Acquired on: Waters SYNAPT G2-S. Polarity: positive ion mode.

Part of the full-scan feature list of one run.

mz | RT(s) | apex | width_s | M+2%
442.3885 | 99 | 3.5e3 | 25 | -
547.2334 | 99 | 3.3e3 | 13 | -
531.2365 | 100 | 4.0e3 | 22 | -
487.2324 | 100 | 3.4e3 | 12 | -
875.5347 | 101 | 3.2e3 | 5 | -
485.3011 | 102 | 3.1e3 | 8 | -
415.2362 | 103 | 4.0e3 | 19 | -
409.2337 | 103 | 3.8e3 | 16 | -
395.2222 | 103 | 3.8e3 | 16 | -
368.3399 | 103 | 3.1e3 | 14 | -
427.2142 | 106 | 3.7e3 | 18 | -
413.3245 | 107 | 2.9e3 | 10 | -
531.2599 | 109 | 3.7e3 | 7 | -
414.2151 | 109 | 3.7e3 | 29 | -
325.2726 | 109 | 2.8e3 | 5 | -
311.2571 | 110 | 3.1e3 | 13 | -
637.4073 | 111 | 6.2e3 | 75 | -
371.2059 | 111 | 3.4e3 | 7 | -
615.4946 | 111 | 3.1e3 | 17 | -
131.9303 | 113 | 3.2e3 | 18 | -
353.3031 | 113 | 3.1e3 | 8 | -
553.3668 | 115 | 4.1e3 | 7 | -
313.3656 | 115 | 2.9e3 | 10 | -
